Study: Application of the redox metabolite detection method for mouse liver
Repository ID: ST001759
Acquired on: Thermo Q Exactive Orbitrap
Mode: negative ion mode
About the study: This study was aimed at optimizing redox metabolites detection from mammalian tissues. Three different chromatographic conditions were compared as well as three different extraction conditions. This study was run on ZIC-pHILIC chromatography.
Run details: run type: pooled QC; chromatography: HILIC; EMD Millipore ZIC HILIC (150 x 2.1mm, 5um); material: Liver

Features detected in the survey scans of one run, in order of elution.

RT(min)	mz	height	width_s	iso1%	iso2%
1.86	185.120	3.9e4	12	-	-
1.86	397.230	3.8e4	15	-	-
1.86	96.400	3.7e4	9	-	-
1.86	267.146	3.7e4	10	-	-
1.88	377.201	6.7e4	9	-	-
1.89	870.601	4.2e5	15	52	29
1.89	114.937	3.1e5	9	-	-
1.89	277.220	2.8e5	9	18	54
1.89	792.552	2.5e5	15	46	-
1.89	130.933	1.7e5	39	-	-
1.89	740.533	1.5e5	13	64	-
1.89	267.236	1.3e5	59	24	-
1.89	248.082	1.1e5	9	25	-
1.89	266.154	9.8e4	13	-	-
1.89	169.993	8.8e4	13	-	-
1.89	132.931	6.9e4	45	-	-
1.89	695.476	6.2e4	18	65	-
1.89	146.027	6.0e4	56	-	-
1.89	780.567	5.6e4	15	-	-
1.89	737.508	5.6e4	10	-	-
1.89	194.084	4.9e4	22	-	-
1.89	91.065	4.4e4	16	-	-
1.89	332.009	4.2e4	6	-	-
1.89	239.142	4.1e4	9	-	-
1.89	84.727	3.9e4	12	-	-
1.89	447.139	3.7e4	6	-	-
1.89	111.046	3.7e4	34	-	-
1.91	333.017	4.8e5	10	17	8
1.91	241.220	3.7e5	55	-	-
1.91	242.015	3.2e5	12	9	-
1.91	671.474	1.6e5	20	32	-
1.91	350.979	4.9e5	10	11	6
1.91	165.021	4.2e5	12	-	-
1.91	112.987	3.9e5	9	-	-
1.91	319.001	3.5e5	9	15	25
1.91	94.984	3.1e5	7	-	-
1.91	306.988	2.2e5	10	15	15
1.91	233.157	1.9e5	60	-	-
1.91	279.245	1.7e5	7	-	-
1.91	196.986	1.5e5	22	-	-
1.91	768.560	9.7e4	10	-	-
1.91	297.050	9.6e4	60	-	-
1.91	454.973	7.5e4	7	-	-
1.91	719.476	6.0e4	9	-	-
1.91	289.983	5.8e4	3	-	-
1.91	239.204	5.7e4	45	-	-
1.91	161.011	5.5e4	10	-	-
1.91	336.331	5.0e4	12	-	-
1.91	75.010	4.8e4	64	-	-
1.91	84.991	4.7e4	10	-	-
1.91	223.136	4.4e4	9	-	-
1.91	363.186	4.3e4	6	-	-
1.91	92.023	4.1e4	90	-	-
1.91	149.099	4.0e4	10	-	-
1.91	155.073	4.0e4	13	-	-
1.91	280.955	3.9e4	6	-	-
1.91	723.505	3.8e4	10	-	-
1.91	393.026	3.7e4	9	-	-
1.91	349.012	3.7e4	7	-	-
1.91	99.046	3.7e4	30	-	-
1.93	347.038	8.5e4	7	9	-
1.93	291.005	6.8e4	9	-	-
1.93	673.491	5.7e4	24	46	14
1.94	794.567	1.1e5	15	46	-
1.94	213.188	1.0e5	15	-	-
1.94	283.258	8.2e4	9	-	-
1.94	135.047	7.3e4	97	-	-
1.94	524.304	7.1e4	13	31	-
1.94	155.110	6.9e4	56	-	-
1.94	225.188	6.7e4	38	-	-
1.94	699.507	5.9e4	25	-	-
1.94	253.183	5.3e4	10	-	-
1.94	241.074	4.9e4	4	-	-
1.96	265.159	1.7e5	8	-	-
1.96	568.274	7.1e4	15	-	-
1.96	227.999	1.4e5	10	-	-
1.96	90.953	8.6e4	18	-	-
1.96	197.988	6.1e4	22	-	-
1.96	255.246	5.4e4	3	-	-
1.96	275.010	5.0e4	9	-	-
1.96	375.278	4.5e4	8	-	-
1.99	135.972	4.4e5	12	-	-
1.99	314.953	3.4e5	6	9	39
1.99	524.283	2.9e5	14	-	-
1.99	385.226	2.4e5	8	21	-
1.99	373.263	2.1e5	8	-	-
1.99	239.062	2.0e5	23	-	-
1.99	377.073	1.6e5	9	18	-
1.99	547.967	1.4e5	13	36	39
1.99	205.162	1.4e5	22	-	-
1.99	514.969	9.1e4	4	22	29
1.99	105.020	7.9e4	58	-	-
1.99	544.272	7.8e4	12	33	-
1.99	371.247	7.8e4	11	19	-
1.99	459.332	7.7e4	42	-	-
1.99	154.090	6.5e4	56	-	-
1.99	183.104	5.7e4	36	-	-
1.99	595.295	5.6e4	14	-	-
1.99	236.098	5.2e4	6	-	-
1.99	294.183	4.7e4	36	-	-
1.99	180.991	4.5e4	7	-	-
1.99	269.215	4.2e4	13	-	-
1.99	393.195	4.1e4	9	-	-
1.99	233.193	4.0e4	10	-	-
1.99	455.321	3.8e4	9	-	-
2.01	269.141	6.4e4	10	-	-
2.01	121.031	4.7e5	21	9	-
2.01	115.077	4.5e5	13	-	-
2.01	153.093	5.1e4	6	-	-
2.01	197.156	4.3e4	10	-	-
2.01	137.026	4.2e4	9	-	-
2.01	359.247	3.9e4	6	-	-
2.01	269.178	3.9e4	10	-	-
2.04	201.025	4.8e5	6	-	-
2.04	371.211	2.1e5	9	20	-
2.04	258.010	1.7e5	8	-	-
2.04	605.336	1.3e5	13	-	-
2.04	496.278	1.3e5	10	-	-
2.04	73.030	1.2e5	82	-	-
2.04	525.286	9.4e4	13	-	-
2.04	141.094	5.8e4	56	-	-
2.04	197.120	5.6e4	7	-	-
2.04	240.163	4.8e4	9	-	-
2.04	226.147	4.4e4	9	-	-
2.06	500.283	3.2e5	15	32	-
2.06	476.283	1.3e5	14	27	-
2.06	230.999	5.4e5	9	7	-
2.06	585.367	5.4e5	17	-	-
2.06	478.299	4.1e5	15	29	-
2.06	628.334	2.3e5	15	41	15
2.06	87.046	1.7e5	28	-	-
2.06	571.296	1.5e5	12	30	-
2.06	463.288	5.9e4	16	-	-
2.06	597.311	5.0e4	15	-	-
2.06	330.138	4.6e4	12	-	-
2.06	253.147	3.9e4	15	-	-
2.09	114.938	2.3e5	4	-	-
2.09	185.119	1.2e5	10	-	-
2.09	227.026	4.0e4	3	-	-
2.11	604.332	3.5e5	15	-	-
2.11	583.352	2.4e5	16	-	-
2.11	112.987	3.4e5	9	-	-
2.11	89.025	3.2e5	30	-	-
2.11	316.046	2.7e5	7	13	39
2.11	76.971	2.2e5	24	-	-
2.11	158.129	1.4e5	19	-	-
2.11	501.328	9.7e4	13	34	-
2.11	300.939	8.6e4	9	-	-
2.11	331.003	8.4e4	61	-	-
2.11	606.348	7.6e4	15	-	-
2.11	90.955	7.3e4	16	-	-
2.11	125.901	6.5e4	33	-	-
2.11	85.031	6.4e4	64	-	-
2.11	457.240	6.1e4	12	-	-
2.11	145.125	6.1e4	18	-	-
2.11	522.362	4.5e4	16	-	-
2.11	305.216	4.1e4	48	-	-
2.11	153.094	4.1e4	18	-	-
2.11	116.081	3.8e4	30	-	-
2.11	621.315	3.6e4	7	-	-
2.13	433.241	1.8e5	13	21	-
2.13	586.370	1.2e5	16	-	-
2.13	459.256	3.8e4	16	-	-
2.14	165.043	5.0e5	12	-	-
2.14	435.257	3.3e5	15	22	-
2.14	437.272	3.2e5	16	25	-
2.14	764.535	1.9e5	16	-	-
2.14	151.042	1.7e5	34	-	-
2.14	93.036	1.6e5	64	-	-
2.14	871.605	1.5e5	19	-	-
2.14	133.088	1.5e5	60	-	-
2.14	494.331	1.3e5	15	32	-
2.14	794.569	1.0e5	21	38	-
2.14	886.568	9.6e4	15	-	-
2.14	892.586	8.4e4	15	-	-
2.14	135.947	7.5e4	33	-	-
2.14	570.349	7.4e4	12	-	-
2.14	169.089	7.0e4	33	-	-
2.14	464.283	6.1e4	9	-	-
2.14	895.603	6.1e4	10	-	-
2.14	471.317	6.0e4	16	-	-
2.14	149.012	6.0e4	12	-	-
2.14	741.537	5.9e4	7	-	-
2.14	166.043	5.9e4	9	-	-
2.14	281.245	5.2e4	4	-	-
2.14	857.535	4.7e4	12	-	-
2.14	864.555	4.7e4	12	-	-
2.14	715.522	4.6e4	10	-	-
2.14	407.225	4.5e4	12	-	-
2.14	810.542	4.5e4	9	-	-
2.14	736.504	4.5e4	12	-	-
2.14	201.115	4.4e4	16	-	-
2.14	413.125	4.4e4	9	-	-
2.14	173.121	4.3e4	9	-	-
2.14	270.254	4.1e4	61	-	-
2.14	460.335	4.1e4	21	-	-
2.14	243.106	3.8e4	6	-	-
2.14	302.937	3.8e4	9	-	-
2.14	226.184	3.6e4	19	-	-
2.16	554.317	1.5e5	13	-	-
2.16	243.995	6.6e4	7	-	-
2.16	450.268	6.3e4	12	41	-
2.16	123.903	1.7e5	33	-	-
2.16	149.099	5.3e4	18	-	-
2.16	768.560	4.6e4	13	-	-
2.16	431.223	4.4e4	10	-	-
2.16	113.062	4.4e4	22	-	-
2.16	137.037	3.9e4	18	-	-
2.16	153.994	3.8e4	9	-	-
2.16	113.026	3.6e4	24	-	-
2.18	297.175	5.4e4	13	-	-
2.18	379.145	3.7e4	7	-	-
2.19	200.131	1.3e5	10	-	-
2.19	155.110	9.4e4	18	-	-
2.19	200.176	8.5e4	31	-	-
2.19	414.118	6.0e4	9	27	-
2.19	555.321	5.7e4	12	-	-
2.19	233.078	4.4e4	9	-	-
2.19	84.992	4.0e4	16	-	-
2.19	834.541	3.8e4	13	-	-
2.19	211.136	3.7e4	16	-	-
2.21	412.122	1.8e5	9	-	-
2.21	112.987	3.4e5	10	-	-
2.21	114.937	2.7e5	6	-	-
2.21	171.068	5.9e4	18	-	-
2.21	74.992	5.4e4	64	-	-
2.21	185.084	5.1e4	16	-	-
2.21	145.052	5.1e4	18	-	-
2.24	135.972	5.0e5	21	-	-
2.24	129.093	3.0e5	33	-	-
2.24	196.987	1.2e5	33	-	-
2.24	487.312	9.7e4	18	29	-
2.24	129.021	7.2e4	91	-	-
2.24	194.871	6.0e4	31	-	-
2.24	163.115	4.4e4	18	-	-
2.24	277.159	3.8e4	7	-	-
2.24	132.869	3.7e4	16	-	-
2.24	133.067	3.6e4	15	-	-
2.26	242.179	2.0e5	8	-	-
2.26	361.206	1.6e5	9	19	-
2.26	431.235	5.5e4	7	15	-
2.26	76.971	2.3e5	18	-	-
2.26	105.937	2.1e5	54	-	-
2.26	84.010	5.5e4	27	-	-
2.26	143.917	5.2e4	18	-	-
2.26	182.011	4.3e4	16	-	-
2.26	187.100	4.1e4	18	-	-
2.26	152.991	4.0e4	12	-	-
2.26	107.051	3.8e4	18	-	-
2.26	116.961	3.7e4	13	-	-
2.29	398.106	5.5e5	7	23	31
2.29	114.938	2.7e5	10	-	-
2.29	207.060	1.8e5	10	11	31
2.29	186.116	1.6e5	9	-	-
2.29	187.009	9.7e4	7	-	-
2.29	345.211	3.6e4	20	-	-
2.31	153.021	1.9e5	9	-	-
2.31	249.152	1.1e5	77	-	-
2.31	118.042	7.9e4	57	-	-
2.31	117.930	4.8e4	30	-	-
2.31	159.104	4.7e4	13	-	-
2.31	102.057	4.2e4	28	-	-
2.33	473.333	4.9e4	15	-	-
2.34	221.040	3.1e5	6	16	27
2.34	293.179	1.9e5	21	-	-
2.34	215.022	1.8e5	7	-	-
2.34	95.981	1.4e5	60	-	-
2.34	170.030	6.0e4	18	-	-
2.34	228.017	5.5e4	6	-	-
2.34	243.174	5.0e4	9	-	-
2.34	172.960	4.1e4	18	-	-
2.34	163.064	3.9e4	18	-	-
2.34	199.136	3.8e4	18	-	-
2.34	268.158	3.6e4	6	-	-
2.36	177.094	1.2e5	34	-	-
2.36	107.935	8.9e4	75	-	-
2.36	154.089	7.5e4	25	-	-
2.36	145.079	7.5e4	24	-	-
2.36	127.078	4.7e4	64	-	-
2.36	137.942	3.8e4	18	-	-
2.38	235.123	7.3e4	6	-	-
2.39	179.997	3.3e5	12	-	-
2.39	279.236	3.3e5	20	-	-
2.39	241.220	3.1e5	20	22	-
2.39	207.015	2.0e5	9	-	-
2.39	257.178	5.8e4	6	-	-
2.39	251.089	5.1e4	6	-	-
2.39	228.126	4.3e4	4	-	-
2.41	265.167	4.7e4	6	-	-
2.41	96.985	4.0e4	15	-	-
2.44	199.978	3.7e5	7	-	-
2.44	125.989	2.5e5	7	-	-
2.44	161.038	2.4e5	7	-	-
2.44	344.040	2.1e5	6	-	-
2.44	178.968	1.5e5	6	-	-
2.44	129.057	1.4e5	75	-	-
2.44	201.975	1.4e5	7	-	-
2.44	229.159	9.7e4	6	-	-
2.44	192.015	8.6e4	6	-	-
2.44	365.238	7.7e4	7	22	-
2.44	792.555	7.2e4	13	-	-
2.44	127.986	6.9e4	7	-	-
2.44	197.989	6.8e4	31	-	-
2.44	848.617	6.6e4	30	-	-
2.44	315.027	5.4e4	6	-	-
2.44	329.672	4.3e4	4	-	-
2.44	234.700	4.3e4	6	-	-
2.44	391.610	4.0e4	6	-	-
2.44	236.005	4.0e4	5	-	-
2.44	322.782	3.9e4	7	-	-
2.44	242.143	3.9e4	4	-	-
2.44	501.671	3.7e4	8	-	-
2.44	378.247	3.7e4	6	-	-
2.45	428.118	4.5e5	6	22	35
2.45	399.091	1.6e5	5	-	-
2.45	514.679	8.7e4	9	47	-
2.45	407.286	6.0e4	5	10	-
2.45	344.541	4.1e4	7	-	-
2.45	525.671	3.9e4	7	-	-
2.45	241.147	3.9e4	9	-	-
2.45	500.664	3.8e4	6	64	-
2.46	202.111	4.1e5	6	-	-
2.46	206.085	3.9e5	6	-	-
2.46	112.987	3.7e5	12	-	-
2.46	236.096	2.3e5	3	19	-
2.46	237.128	2.2e5	9	-	-
2.46	114.938	2.2e5	6	-	-
2.46	101.062	2.1e5	66	-	-
2.46	171.105	2.0e5	34	-	-
2.46	149.063	1.0e5	9	-	-
2.46	738.521	9.2e4	13	50	-
2.46	118.043	7.6e4	12	-	-
2.46	412.122	7.6e4	4	16	-
2.46	105.021	6.6e4	13	-	-
2.46	885.567	6.6e4	13	-	-
2.46	894.603	6.2e4	13	-	-
2.46	170.084	6.2e4	6	-	-
2.46	240.054	5.6e4	6	-	-
2.46	401.088	5.5e4	4	-	-
2.46	513.671	4.7e4	9	53	-
2.46	194.085	4.7e4	12	-	-
2.46	196.013	4.0e4	4	-	-
2.46	168.015	3.9e4	9	-	-
2.46	264.046	3.8e4	7	-	-
2.46	153.094	3.7e4	12	-	-
2.48	165.021	4.2e5	31	-	-
2.48	377.593	6.6e4	5	35	-
2.48	102.057	4.6e4	12	-	-
2.51	143.073	8.9e4	34	-	-
2.51	172.961	7.4e4	30	-	-
2.51	98.026	4.8e4	12	-	-
2.51	137.037	4.8e4	12	-	-
2.51	137.026	4.5e4	12	-	-
2.51	187.100	4.0e4	12	-	-
2.51	136.042	3.8e4	12	-	-
2.53	166.056	1.8e5	31	-	-
2.53	114.938	1.8e5	6	-	-
2.53	185.114	1.4e5	33	-	-
2.53	157.089	1.3e5	34	-	-
2.53	163.064	4.6e4	30	-	-
2.53	122.969	4.1e4	12	-	-
2.53	122.035	4.0e4	18	-	-
2.53	155.073	3.9e4	12	-	-
2.53	116.961	3.7e4	12	-	-
2.56	116.930	2.8e5	7	-	-
2.56	115.041	1.6e5	72	-	-
2.56	135.032	1.0e5	34	-	-
2.56	145.053	7.0e4	12	-	-
2.56	88.005	4.5e4	12	-	-
2.56	141.094	4.5e4	12	-	-
2.56	127.078	4.3e4	12	-	-
2.56	90.972	4.3e4	12	-	-
2.56	107.052	3.9e4	12	-	-
2.56	131.037	3.8e4	12	-	-
2.58	182.966	4.4e5	34	-	-
2.58	147.022	2.0e5	18	-	-
2.58	129.094	1.7e5	7	-	-
2.58	171.015	1.5e5	12	-	-
2.58	168.084	1.2e5	34	-	-
2.58	277.133	8.9e4	10	17	-
2.58	111.010	5.8e4	12	-	-
2.58	74.992	4.1e4	12	-	-
2.58	122.026	4.0e4	12	-	-
2.58	133.068	3.8e4	12	-	-
2.60	222.029	1.0e5	9	-	-
2.61	179.998	3.7e5	9	-	-
2.61	185.012	3.3e5	7	-	-
2.61	164.991	2.5e5	19	-	-
2.61	138.021	2.4e5	21	-	-
2.61	180.990	2.4e5	19	-	-
2.61	158.084	2.4e5	7	-	-
2.61	149.999	2.2e5	19	-	-
2.61	150.992	1.5e5	19	-	-
2.61	161.991	1.4e5	19	-	-
2.61	101.026	8.3e4	13	-	-
2.61	136.996	7.3e4	13	-	-
2.61	85.031	6.7e4	37	-	-
2.61	122.997	5.7e4	12	-	-
2.61	143.918	4.3e4	12	-	-
2.63	446.977	3.5e5	10	20	7
